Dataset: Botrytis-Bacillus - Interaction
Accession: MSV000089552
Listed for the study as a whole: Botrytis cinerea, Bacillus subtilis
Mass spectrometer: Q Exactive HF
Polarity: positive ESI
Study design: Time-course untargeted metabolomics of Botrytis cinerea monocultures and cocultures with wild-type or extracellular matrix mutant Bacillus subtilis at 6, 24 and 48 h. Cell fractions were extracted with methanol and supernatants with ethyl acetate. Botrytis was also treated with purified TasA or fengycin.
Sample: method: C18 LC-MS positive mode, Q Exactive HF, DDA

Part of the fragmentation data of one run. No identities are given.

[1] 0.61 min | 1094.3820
315.0439: 42
330.0290: 162
333.0529: 999
467.1024: 117
575.1580: 516

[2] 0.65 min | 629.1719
204.9972: 43
222.2360: 45
272.0021: 46
323.0508: 64
341.0615: 249
359.0717: 999
369.0561: 261
583.1630: 66
601.1794: 217

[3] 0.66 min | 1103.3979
218.0594: 100
323.0499: 60
341.0605: 199
358.0755: 50
359.0716: 999
447.1003: 45
583.1668: 270
601.1771: 968

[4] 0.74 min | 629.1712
204.9976: 55
272.0031: 41
323.0510: 89
341.0602: 234
359.0717: 999
369.0562: 269
583.1631: 63
601.1788: 201

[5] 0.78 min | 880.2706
108.8651: 52
303.3195: 93
333.0533: 999
359.0268: 290
359.0701: 90
360.0276: 161
361.0475: 501
403.8973: 52
412.0186: 61
575.1520: 90
751.4908: 60

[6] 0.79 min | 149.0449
73.0473: 471
75.0268: 329
91.0579: 999
93.0373: 538
121.0288: 526
121.0378: 124
121.0756: 105
149.0446: 488

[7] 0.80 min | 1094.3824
209.0002: 42
330.0294: 194
333.0531: 999
467.1005: 99
468.1086: 47
575.1581: 468

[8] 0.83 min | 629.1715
204.9970: 46
272.0026: 41
303.3117: 42
323.0509: 54
341.0607: 264
359.0715: 999
369.0562: 212
583.1664: 44
601.1774: 205

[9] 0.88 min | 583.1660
204.9964: 54
218.1116: 42
235.0187: 103
272.0028: 52
323.0494: 95
324.2384: 45
341.0637: 196
341.1033: 72
347.0031: 46
359.0714: 999
583.1577: 51

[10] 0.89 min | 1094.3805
209.0016: 42
223.1198: 46
330.0292: 155
333.0531: 999
467.1020: 105
468.1064: 51
575.1586: 490

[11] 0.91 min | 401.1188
55.0361: 44
78.0848: 55
341.0603: 194
359.0716: 999
383.1078: 90

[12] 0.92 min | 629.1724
204.9968: 52
218.0487: 98
218.0755: 122
235.0182: 56
313.0658: 41
323.0518: 45
341.0606: 254
359.0715: 999
369.0566: 190
583.1660: 50
601.1789: 157

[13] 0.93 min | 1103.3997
204.9971: 45
323.0499: 74
341.0606: 202
358.0752: 64
359.0714: 999
583.1657: 247
600.1780: 43
601.1768: 958

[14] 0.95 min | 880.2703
196.8433: 41
199.1595: 48
315.0430: 45
333.0532: 999
359.0247: 96
359.0718: 67
361.0473: 397
541.9055: 53
575.1558: 165
860.7344: 48

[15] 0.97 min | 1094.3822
315.0427: 44
330.0294: 144
333.0530: 999
467.1009: 106
575.1578: 417

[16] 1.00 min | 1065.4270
457.1652: 73
517.2030: 56
545.1981: 174
563.2074: 999
581.2187: 273

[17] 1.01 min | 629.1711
204.9967: 52
235.0200: 44
272.0025: 43
303.3331: 58
323.0496: 64
341.0600: 225
359.0715: 999
369.0558: 252
601.1788: 208

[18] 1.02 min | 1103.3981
323.0513: 67
341.0614: 187
358.0768: 48
359.0714: 999
583.1663: 224
601.1772: 912

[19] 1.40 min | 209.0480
69.9252: 131
139.8561: 170
143.9641: 213
203.9383: 999
209.0463: 225

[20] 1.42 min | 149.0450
65.0392: 101
73.0474: 449
75.0269: 203
91.0579: 999
93.0371: 495
115.9698: 75
116.9663: 117
121.0285: 298
149.0448: 549

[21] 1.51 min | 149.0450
58.0037: 112
73.0473: 419
75.0263: 237
91.0578: 999
93.0372: 525
115.9702: 269
116.9669: 126
117.9191: 113
120.9867: 107
121.0285: 384
138.9860: 128
149.0446: 816

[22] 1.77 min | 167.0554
68.9698: 379
86.8873: 362
107.0855: 443
121.0844: 518
121.1010: 415
149.0235: 757
165.1404: 413
167.0553: 999

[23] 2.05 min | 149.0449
73.0475: 359
75.0266: 196
91.0580: 999
93.0375: 486
115.9702: 214
116.9666: 213
121.0290: 472
149.0453: 623

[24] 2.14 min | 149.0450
71.0740: 54
73.0475: 268
75.0267: 195
91.0579: 632
93.0372: 287
93.0533: 96
115.9699: 95
116.9667: 47
120.0447: 54
121.0288: 200
121.0382: 43
121.0481: 239
131.0322: 74
133.0145: 54
149.0435: 999

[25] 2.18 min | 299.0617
54.0114: 44
116.0704: 51
224.2010: 67
267.1106: 57
283.0312: 197
285.0308: 137
299.0618: 999

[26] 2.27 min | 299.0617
54.0421: 44
70.0377: 47
84.0356: 48
91.0578: 67
143.0943: 96
224.2031: 121
266.9991: 54
267.1174: 78
283.0305: 212
285.0269: 113
299.0615: 999

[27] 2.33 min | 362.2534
57.0705: 105
74.0970: 999
104.3821: 52
153.6871: 47
154.7300: 49
173.8352: 77
224.3165: 111
224.3387: 53
242.4411: 59
262.6592: 48

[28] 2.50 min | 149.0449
65.0390: 167
73.0473: 475
75.0268: 272
79.0361: 90
79.9492: 159
91.0579: 999
93.0368: 326
115.9698: 256
121.0286: 433
121.0389: 115
149.0444: 461

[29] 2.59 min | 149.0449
65.0392: 124
73.0472: 381
75.0266: 238
86.9812: 108
91.0581: 999
93.0369: 418
115.9701: 321
121.0284: 510
138.9865: 125
149.0445: 558

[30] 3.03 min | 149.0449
65.0393: 206
73.0472: 560
75.0266: 270
91.0579: 999
93.0368: 511
115.9701: 253
121.0290: 675
121.0377: 163
149.0448: 555
